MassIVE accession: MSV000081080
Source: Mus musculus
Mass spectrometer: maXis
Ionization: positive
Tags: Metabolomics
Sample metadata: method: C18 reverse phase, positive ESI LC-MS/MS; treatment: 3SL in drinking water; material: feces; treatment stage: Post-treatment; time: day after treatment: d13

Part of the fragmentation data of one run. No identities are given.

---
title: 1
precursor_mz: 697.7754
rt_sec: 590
mz_array: [89.058,115.074,117.087,133.081,157.116,359.203,366.217,377.201,396.231,410.233,425.254,432.247,445.262,446.267,447.267,454.264,477.285,491.299,505.314,511.304,512.300,563.354,579.357,649.071,681.409,695.088,695.432,697.775]
intensity_array: [12,13,15,12,12,11,9,12,11,11,11,9,13,9,12,9,14,10,15,9,9,15,9,10,9,10,15,999]

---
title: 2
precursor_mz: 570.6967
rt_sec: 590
mz_array: [117.086,133.086,157.116,158.956,184.885,233.170,255.142,273.160,331.198,332.191,351.218,380.740,389.237,438.278,447.272,448.276,505.316,506.315,551.703,561.356,563.363,566.443,570.696]
intensity_array: [12,12,13,15,14,12,17,12,15,18,20,14,35,13,17,21,18,17,13,13,13,14,999]

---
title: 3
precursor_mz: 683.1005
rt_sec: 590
mz_array: [99.076,108.079,115.077,117.088,333.177,345.690,359.213,388.225,395.237,419.243,424.263,431.256,433.260,447.278,477.293,511.308,521.316,537.325,634.061,634.412,634.734,635.069,637.387,665.376,678.418,680.426,681.085,683.100]
intensity_array: [18,16,13,17,13,18,18,13,13,26,12,14,14,14,14,12,15,13,15,13,15,22,13,13,13,15,13,999]

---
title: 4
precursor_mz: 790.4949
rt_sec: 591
mz_array: [115.073,166.083,177.111,324.170,349.175,352.206,382.217,410.236,440.248,489.279,520.300,527.328,534.296,556.329,599.351,621.390,697.767,712.116,712.453,737.456,741.460,741.792,742.135,742.472,743.782,748.705,777.827,790.495]
intensity_array: [24,30,38,19,19,19,20,19,27,21,29,21,22,22,22,20,20,20,30,26,46,24,23,32,25,21,20,999]

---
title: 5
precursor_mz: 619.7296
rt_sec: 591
mz_array: [117.087,331.197,331.943,333.941,351.947,371.225,371.957,380.230,389.239,393.956,409.254,413.963,415.958,424.258,447.277,453.274,455.974,457.968,475.979,477.286,477.972,505.318,539.988,540.991,557.998,563.363,598.379,619.729]
intensity_array: [13,14,24,16,16,13,12,14,26,35,15,18,39,11,28,13,36,15,30,16,66,21,142,12,43,13,12,999]

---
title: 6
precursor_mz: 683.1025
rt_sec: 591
mz_array: [117.087,175.127,197.106,233.168,361.206,363.185,388.229,389.237,405.233,419.244,421.228,424.259,430.257,433.267,439.764,446.269,447.277,453.279,461.274,607.385,634.734,646.400,679.431,679.669,680.410,680.755,681.430,683.100]
intensity_array: [12,17,12,13,9,8,10,14,11,8,9,9,9,10,9,9,15,14,9,14,8,11,20,11,11,9,10,999]

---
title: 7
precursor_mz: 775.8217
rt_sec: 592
mz_array: [133.082,144.071,151.078,177.107,217.116,381.221,389.216,417.246,446.254,454.265,461.270,483.285,511.319,533.315,551.326,570.345,651.400,682.767,697.766,721.785,722.128,726.791,727.122,727.457,753.464,756.128,773.470,775.822]
intensity_array: [18,12,18,14,13,16,13,13,13,17,13,15,15,13,16,12,15,21,24,16,13,13,19,15,15,13,13,999]

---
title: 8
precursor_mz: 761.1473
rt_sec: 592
mz_array: [175.125,349.172,361.205,374.217,389.230,405.234,439.261,447.264,468.280,468.778,475.289,490.291,490.791,493.281,519.313,563.339,697.443,698.111,707.104,707.432,712.114,712.448,712.788,713.127,758.125,758.798,759.487,761.147]
intensity_array: [22,15,13,15,15,18,15,20,15,14,22,17,15,13,16,14,14,17,15,17,19,49,35,15,21,25,15,999]

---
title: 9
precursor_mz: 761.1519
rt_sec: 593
mz_array: [99.078,108.083,133.081,157.119,177.106,233.163,349.173,352.200,360.201,381.226,403.240,405.237,409.230,417.254,419.250,446.270,447.270,475.292,477.287,563.849,706.775,712.114,712.442,712.789,713.113,713.455,758.495,761.152]
intensity_array: [23,13,15,14,22,15,13,12,16,18,12,14,12,13,15,22,12,13,12,11,12,23,23,21,13,11,12,999]

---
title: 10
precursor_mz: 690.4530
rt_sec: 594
mz_array: [89.062,108.084,115.071,117.089,175.127,233.169,255.145,305.146,338.190,363.188,367.210,380.231,389.242,396.228,409.254,421.232,425.248,425.749,447.280,483.291,505.317,512.314,541.330,668.092,668.426,668.765,680.449,688.432]
intensity_array: [307,292,290,420,432,527,394,394,417,474,365,432,431,362,383,372,330,322,999,365,342,346,294,859,525,379,292,330]

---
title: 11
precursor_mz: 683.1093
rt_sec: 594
mz_array: [115.074,117.089,133.081,313.196,319.165,345.195,371.231,374.220,377.203,389.239,402.243,403.239,409.257,433.264,435.249,438.279,447.285,461.280,467.303,487.317,490.302,491.309,505.324,548.842,621.404,667.409,679.441,683.110]
intensity_array: [8,7,8,10,8,9,10,11,9,17,8,13,8,8,7,10,12,12,8,8,9,9,18,8,12,10,9,999]

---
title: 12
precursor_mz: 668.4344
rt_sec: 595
mz_array: [115.074,133.081,361.211,373.233,389.243,395.241,400.249,402.233,409.254,419.250,433.264,435.246,438.273,439.270,446.275,447.279,449.261,453.283,468.285,475.291,491.301,526.330,563.362,607.388,619.388,621.409,665.441,668.434]
intensity_array: [8,8,8,12,10,8,7,12,10,9,9,7,8,12,8,13,10,8,13,8,10,8,9,10,9,9,8,999]

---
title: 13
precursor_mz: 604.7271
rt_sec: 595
mz_array: [108.085,117.091,158.959,299.175,313.187,331.205,371.234,380.240,389.242,431.268,433.266,438.282,447.285,489.322,491.309,503.305,505.323,509.320,518.327,549.352,576.369,604.728]
intensity_array: [19,15,11,10,16,15,11,13,15,19,19,14,20,10,12,10,14,11,11,18,14,999]

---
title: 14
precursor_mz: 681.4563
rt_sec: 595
mz_array: [117.088,151.084,175.128,319.166,333.178,374.218,389.242,403.239,432.261,435.250,438.276,447.284,461.278,461.777,490.302,505.322,519.316,519.822,563.365,577.351,621.408,646.404,677.421,677.763,678.099,678.431,679.098,679.441]
intensity_array: [665,398,302,400,337,370,430,390,300,333,570,485,462,320,490,740,329,305,669,317,312,297,576,999,988,857,345,650]

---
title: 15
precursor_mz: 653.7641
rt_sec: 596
mz_array: [108.084,117.089,157.117,175.130,233.171,329.189,331.204,333.181,347.198,351.217,359.722,375.230,389.244,431.267,438.282,446.776,447.286,477.298,491.312,504.324,505.323,563.373,579.361,621.408,653.763]
intensity_array: [19,23,10,12,13,12,11,10,11,15,10,12,15,20,14,10,24,15,10,13,19,13,12,25,999]

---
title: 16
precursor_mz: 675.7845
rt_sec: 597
mz_array: [117.091,186.119,319.165,342.210,345.201,374.221,377.208,389.244,403.241,409.264,432.263,432.767,438.276,447.288,461.281,467.299,468.286,490.301,526.328,548.342,551.331,563.370,621.408,653.428,653.765,654.101,654.424,673.764]
intensity_array: [391,257,383,257,380,257,534,338,500,391,345,310,332,373,308,273,367,462,288,314,278,313,533,949,999,495,266,260]

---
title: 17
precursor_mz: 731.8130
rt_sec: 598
mz_array: [99.078,115.072,117.089,133.085,144.076,233.174,380.239,381.223,405.237,409.257,433.270,446.282,490.806,504.314,505.322,519.328,526.330,562.363,593.379,621.408,623.398,678.095,683.114,683.450,683.774,697.423,729.784,731.813]
intensity_array: [7,13,14,9,10,11,8,9,9,8,8,9,8,12,7,8,9,7,8,8,8,7,11,9,10,7,9,999]

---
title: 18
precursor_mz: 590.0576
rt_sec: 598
mz_array: [115.073,117.089,175.127,233.174,313.194,331.203,351.222,371.237,380.242,389.242,429.273,438.285,447.286,448.284,467.806,487.329,496.322,503.314,505.327,545.366,563.372,588.382,590.058]
intensity_array: [18,26,20,11,12,13,12,12,13,25,10,11,25,15,15,11,10,13,27,10,35,12,999]

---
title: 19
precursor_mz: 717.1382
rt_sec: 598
mz_array: [108.084,117.088,175.129,305.149,381.239,402.253,405.239,419.257,424.267,433.265,435.246,439.280,447.269,453.285,463.277,465.271,475.302,475.803,477.298,491.319,663.090,668.096,668.442,668.775,682.436,714.117,715.448,717.137]
intensity_array: [11,10,10,12,12,10,13,12,14,11,13,11,10,12,11,10,10,11,14,13,11,11,14,35,15,10,10,999]

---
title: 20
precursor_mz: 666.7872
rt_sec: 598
mz_array: [117.090,175.130,186.121,313.193,333.186,351.218,351.723,381.228,389.247,391.223,438.777,439.274,439.776,445.266,447.287,468.294,496.319,497.824,505.324,507.306,526.335,563.365,621.413,623.396,663.092,663.427,663.763,664.102]
intensity_array: [311,295,227,231,225,269,253,245,222,277,299,380,261,236,451,291,281,291,616,265,232,431,249,224,417,999,711,259]

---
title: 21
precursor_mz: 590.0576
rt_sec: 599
mz_array: [117.090,186.124,273.165,313.194,331.207,371.236,389.244,390.246,409.259,438.281,438.785,439.287,447.288,487.317,505.325,525.354,549.352,561.352,563.367,564.372,590.058]
intensity_array: [14,9,10,18,12,10,14,15,12,17,9,8,28,9,15,8,8,8,22,8,999]

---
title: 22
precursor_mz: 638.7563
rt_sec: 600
mz_array: [108.084,117.089,157.099,175.130,197.117,233.170,347.201,361.216,377.239,389.244,405.238,419.258,420.258,429.278,447.285,453.286,463.290,477.299,482.308,505.329,511.326,563.369,621.413,635.152,635.406,636.905,637.175,638.756]
intensity_array: [22,28,10,13,10,12,10,19,11,18,10,16,10,11,23,10,12,18,18,19,10,14,16,12,14,13,11,999]

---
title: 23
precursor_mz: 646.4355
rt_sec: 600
mz_array: [117.090,133.086,191.123,313.195,347.200,373.234,380.240,388.234,389.244,405.242,409.262,409.764,417.258,417.755,431.274,438.284,446.280,446.773,447.288,463.285,467.305,475.303,505.326,521.322,553.349,562.357,563.366,603.400]
intensity_array: [459,429,372,429,808,367,655,660,999,842,491,387,568,464,475,468,950,408,681,568,387,849,785,438,520,390,568,404]

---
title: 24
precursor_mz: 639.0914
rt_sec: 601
mz_array: [99.079,115.073,117.090,186.125,197.113,291.209,313.194,371.236,380.238,389.246,395.249,395.746,409.257,424.268,438.280,447.286,453.288,463.287,467.307,477.302,487.325,505.331,563.371,590.042,593.382,621.412,635.410,639.091]
intensity_array: [9,8,18,8,8,8,14,10,9,21,8,9,11,9,9,19,8,8,9,9,8,16,13,10,8,11,8,999]

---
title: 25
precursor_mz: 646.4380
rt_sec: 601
mz_array: [117.090,133.084,157.101,175.131,191.125,313.193,330.199,331.206,342.216,347.200,375.234,380.240,388.240,388.738,389.248,395.249,405.239,409.265,417.259,429.277,438.280,446.280,447.288,466.296,504.319,505.328,521.326,533.840]
intensity_array: [726,407,449,550,489,463,479,744,407,805,405,419,540,475,552,427,445,477,999,469,517,614,668,405,502,532,421,411]

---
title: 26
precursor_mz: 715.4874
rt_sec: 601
mz_array: [117.091,175.130,233.172,313.194,367.212,375.235,389.246,402.253,425.259,433.268,447.289,454.277,454.785,504.320,512.317,541.340,563.370,599.382,668.445,668.777,669.432,679.458,682.683,711.451,711.796,712.126,712.461,713.466]
intensity_array: [425,334,480,385,345,557,639,339,442,337,720,437,345,296,298,351,786,322,350,334,309,530,318,614,827,791,999,354]

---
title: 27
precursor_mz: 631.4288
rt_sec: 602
mz_array: [117.089,175.132,233.171,303.173,331.205,361.216,366.228,366.730,380.241,389.246,395.247,402.263,419.256,424.271,424.771,438.782,447.290,453.286,453.789,467.304,477.295,482.306,487.318,496.325,505.330,511.330,598.393,628.736]
intensity_array: [530,455,369,467,579,405,494,418,667,999,687,525,601,716,367,401,772,914,430,604,530,496,428,433,449,452,486,454]

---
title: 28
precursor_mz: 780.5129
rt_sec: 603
mz_array: [177.111,338.190,396.237,410.241,411.248,424.271,432.271,453.786,461.286,490.299,555.358,623.388,702.460,702.802,716.810,717.136,726.130,726.472,727.149,731.486,731.817,732.149,732.486,734.461,755.459,777.515,777.810,780.514]
intensity_array: [15,19,24,15,15,16,16,15,21,15,16,21,30,18,24,18,18,15,22,36,50,56,38,19,20,16,16,999]

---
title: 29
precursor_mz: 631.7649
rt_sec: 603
mz_array: [117.091,175.132,233.170,337.206,342.214,344.213,351.221,361.218,366.228,371.234,380.242,380.747,389.250,395.243,409.264,419.257,424.267,424.772,438.284,447.288,453.289,453.790,467.301,482.307,505.327,511.331,563.371,621.412]
intensity_array: [758,396,375,454,386,515,528,467,486,659,427,528,999,436,620,899,596,519,837,793,519,718,399,554,620,618,486,447]

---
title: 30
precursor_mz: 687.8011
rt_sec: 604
mz_array: [87.045,115.074,117.090,133.086,175.133,313.199,331.210,333.187,345.214,388.248,389.255,391.224,409.266,417.268,419.264,438.283,447.294,449.277,453.292,467.311,547.368,621.423,638.766,639.097,639.438,639.780,681.448,687.801]
intensity_array: [7,8,13,8,9,7,9,9,7,7,8,8,12,8,9,10,21,8,10,8,8,10,10,9,9,8,8,999]

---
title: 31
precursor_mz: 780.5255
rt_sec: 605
mz_array: [89.061,117.095,133.089,177.111,361.239,381.743,389.241,429.297,454.288,468.803,483.298,490.312,504.850,665.450,687.455,687.797,702.136,702.474,702.820,710.510,717.155,731.492,731.826,732.160,732.496,736.501,777.502,780.526]
intensity_array: [16,17,16,13,12,15,15,13,14,19,17,16,13,13,13,20,18,19,13,16,26,19,30,37,18,22,13,999]

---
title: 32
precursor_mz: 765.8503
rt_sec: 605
mz_array: [99.082,151.092,175.135,305.162,330.210,388.237,417.273,424.275,432.268,447.283,453.296,453.792,454.786,461.292,483.815,519.340,577.383,591.385,702.143,702.474,711.482,716.815,717.148,717.487,717.817,718.161,746.165,765.852]
intensity_array: [11,13,14,13,12,12,15,14,13,14,13,13,14,14,16,12,12,12,13,15,17,19,54,50,13,16,16,999]

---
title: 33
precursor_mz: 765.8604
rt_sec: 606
mz_array: [117.092,133.090,319.179,374.234,411.265,417.275,424.274,424.776,439.280,454.793,461.298,462.298,468.309,482.321,497.813,535.357,592.381,687.797,702.149,702.482,711.483,711.806,716.830,717.159,717.497,743.023,754.516,765.862]
intensity_array: [17,14,23,14,14,22,15,16,14,14,12,14,15,15,12,14,13,22,14,20,12,20,21,31,40,12,12,999]

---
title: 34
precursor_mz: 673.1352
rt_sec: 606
mz_array: [108.088,115.079,117.095,137.105,175.134,347.210,351.230,389.258,391.242,409.767,446.292,447.302,467.831,482.327,504.342,505.338,511.336,563.382,607.409,621.423,624.434,624.763,625.111,651.445,654.127,668.536,671.449,673.135]
intensity_array: [12,12,15,13,17,11,12,18,12,11,17,14,11,13,12,15,12,11,11,15,12,14,11,14,13,11,27,999]

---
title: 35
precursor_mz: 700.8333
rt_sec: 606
mz_array: [115.077,117.092,319.182,351.233,374.233,377.221,380.254,389.259,403.258,409.274,432.280,438.295,447.302,448.303,461.299,490.324,491.325,496.335,505.345,519.343,548.865,563.386,621.435,697.139,697.473,697.807,698.147,699.001]
intensity_array: [169,240,166,163,168,220,214,507,262,262,238,280,293,168,319,185,194,162,261,207,173,293,187,999,500,751,289,280]

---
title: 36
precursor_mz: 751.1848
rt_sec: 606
mz_array: [117.094,197.118,381.229,410.263,461.296,468.302,475.307,490.325,490.817,519.848,521.337,526.350,687.474,688.124,695.467,697.487,702.150,702.488,702.818,703.155,703.492,704.483,726.479,731.495,731.844,747.180,748.815,751.185]
intensity_array: [15,14,17,13,21,18,17,16,19,16,13,14,19,13,17,30,59,53,65,19,15,14,14,19,21,18,17,999]

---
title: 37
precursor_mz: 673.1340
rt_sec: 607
mz_array: [108.088,117.094,191.133,233.178,313.205,342.223,347.209,380.252,388.249,389.256,395.256,419.271,446.297,447.302,460.301,477.315,505.344,563.388,620.415,621.436,624.763,638.427,651.443,671.449,673.133]
intensity_array: [8,8,9,9,13,8,10,8,8,13,8,8,10,14,10,9,9,17,8,9,9,8,8,12,999]

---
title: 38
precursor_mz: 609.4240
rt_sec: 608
mz_array: [87.047,117.094,233.181,313.202,331.212,371.245,380.248,380.279,389.256,390.263,400.266,409.277,429.290,438.299,438.794,447.301,467.319,467.824,496.331,503.323,505.341,506.346,525.363,563.383,563.437,609.424]
intensity_array: [10,12,11,15,14,14,20,12,27,16,13,26,14,19,12,30,18,11,10,11,20,12,11,37,11,999]

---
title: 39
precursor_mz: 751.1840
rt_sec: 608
mz_array: [108.088,117.094,133.089,329.200,330.205,377.220,381.243,395.261,419.269,424.278,439.291,453.293,454.285,468.805,504.341,549.368,570.379,697.137,697.469,702.143,702.483,702.819,703.158,704.128,709.481,718.954,726.480,751.185]
intensity_array: [11,13,13,11,12,11,15,11,11,12,17,11,12,11,16,14,12,12,13,15,18,37,19,12,12,11,13,999]

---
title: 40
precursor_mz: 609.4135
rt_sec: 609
mz_array: [108.087,117.092,175.132,186.122,313.199,331.206,342.217,371.237,380.244,380.746,389.250,390.248,409.265,438.279,447.290,467.305,467.817,505.332,525.853,554.370,563.377,609.413]
intensity_array: [7,11,10,8,9,14,7,9,14,10,18,8,8,12,25,12,10,14,8,9,26,999]

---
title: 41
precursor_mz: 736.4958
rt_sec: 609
mz_array: [117.089,137.109,191.130,361.218,391.229,395.243,405.243,410.262,424.271,439.775,446.283,446.792,447.288,453.284,461.284,511.330,526.338,562.369,637.407,672.781,687.457,687.794,688.128,688.467,695.449,717.152,733.806,736.495]
intensity_array: [20,12,12,13,14,11,12,18,16,17,12,12,13,17,15,15,17,11,15,13,21,50,60,13,13,13,18,999]

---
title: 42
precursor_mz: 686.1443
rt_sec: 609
mz_array: [117.092,175.134,177.111,333.186,352.215,380.242,389.251,391.228,409.267,410.257,438.286,439.276,439.778,447.293,467.308,468.296,497.319,498.328,505.336,507.311,555.360,621.416,679.458,681.442,682.452,682.786,683.121,683.454]
intensity_array: [520,389,382,378,349,525,656,411,409,598,669,351,338,663,445,474,504,363,721,366,389,370,547,448,967,878,999,533]

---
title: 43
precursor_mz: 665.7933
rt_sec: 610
mz_array: [117.092,133.086,157.102,215.146,330.199,347.205,351.224,359.221,380.247,388.242,389.251,405.245,409.268,409.769,417.265,417.765,438.286,446.288,447.291,463.289,467.306,475.308,475.808,503.326,505.330,563.373,609.742,663.769]
intensity_array: [971,544,768,487,479,714,684,613,999,934,795,631,639,598,485,536,799,910,864,857,528,939,635,851,702,708,519,546]

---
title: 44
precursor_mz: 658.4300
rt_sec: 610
mz_array: [108.082,115.075,117.087,175.128,233.167,389.242,395.249,405.234,409.256,419.249,424.264,425.269,447.282,448.283,453.277,477.291,482.805,503.300,505.323,511.314,535.333,540.346,563.362,593.369,621.399,622.409,656.660,658.428]
intensity_array: [10,10,12,12,11,14,12,9,10,15,9,9,14,9,16,17,9,9,14,10,10,10,17,13,20,12,9,999]

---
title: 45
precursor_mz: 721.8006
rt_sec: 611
mz_array: [99.077,115.072,361.212,388.230,395.240,405.235,417.249,419.243,431.259,446.272,447.278,453.775,477.288,482.299,505.329,561.359,672.770,673.104,673.437,673.773,674.098,686.175,702.450,718.116,719.208,719.460,719.698,721.802]
intensity_array: [15,16,13,15,18,14,15,21,14,17,15,13,20,20,17,13,36,59,45,19,14,21,13,14,14,16,13,999]

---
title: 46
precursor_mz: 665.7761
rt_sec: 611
mz_array: [117.087,133.082,157.097,175.126,255.148,347.193,351.220,388.232,389.239,405.237,409.257,409.760,417.253,417.757,424.762,438.278,446.273,446.779,447.281,463.275,467.296,475.290,496.318,504.316,505.318,533.335,563.362,663.436]
intensity_array: [740,610,435,587,426,494,455,548,873,814,626,474,781,480,492,904,944,484,999,711,544,809,661,533,669,560,447,554]

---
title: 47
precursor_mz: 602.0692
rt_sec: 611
mz_array: [117.088,157.098,233.168,313.189,331.203,342.210,351.215,351.719,371.233,380.236,380.738,389.241,390.243,409.256,409.762,429.272,438.279,438.777,439.279,447.282,448.282,467.296,496.315,496.815,503.304,505.321,525.336,554.367]
intensity_array: [354,263,280,383,363,367,567,326,360,664,333,779,264,999,413,372,672,490,235,840,325,411,367,347,464,328,246,217]

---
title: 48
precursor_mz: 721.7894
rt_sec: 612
mz_array: [117.085,133.083,151.080,175.126,313.189,366.212,389.233,417.250,424.249,432.254,446.269,453.776,460.279,460.787,475.284,482.296,504.321,533.326,672.764,673.093,673.426,673.761,674.093,679.426,686.168,686.420,719.941,721.791]
intensity_array: [10,10,16,15,11,10,11,14,13,9,11,10,10,10,16,12,14,11,13,24,48,21,14,12,10,15,13,999]

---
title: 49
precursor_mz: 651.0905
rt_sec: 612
mz_array: [117.086,197.105,205.136,351.211,361.203,366.216,389.235,395.235,419.241,424.256,424.757,433.258,438.272,438.772,447.275,453.272,453.772,460.282,467.288,477.284,482.293,482.797,496.306,505.319,511.319,525.334,609.380,649.397]
intensity_array: [414,414,358,532,398,353,523,501,641,570,373,404,351,479,999,698,690,387,599,595,531,537,551,358,531,360,414,471]

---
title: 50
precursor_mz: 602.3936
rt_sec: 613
mz_array: [117.087,175.126,197.106,313.185,331.197,350.193,351.209,371.227,380.230,380.737,389.235,400.240,409.252,409.750,438.269,438.773,447.275,466.278,467.292,467.798,487.309,487.803,496.310,496.816,505.313,525.330,525.828,563.346]
intensity_array: [498,361,293,619,391,212,526,409,644,422,999,204,682,271,491,328,734,237,294,409,318,206,438,256,433,243,226,241]

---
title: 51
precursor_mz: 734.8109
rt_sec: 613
mz_array: [117.088,363.183,371.224,380.736,389.237,403.234,409.246,431.259,431.762,447.275,454.259,467.290,483.290,483.779,512.302,563.353,621.391,679.435,687.426,687.763,688.103,692.104,711.419,731.119,731.457,731.794,732.126,732.786]
intensity_array: [482,530,427,381,352,301,323,288,324,589,376,356,306,431,453,362,317,419,340,355,301,453,379,999,887,834,519,319]
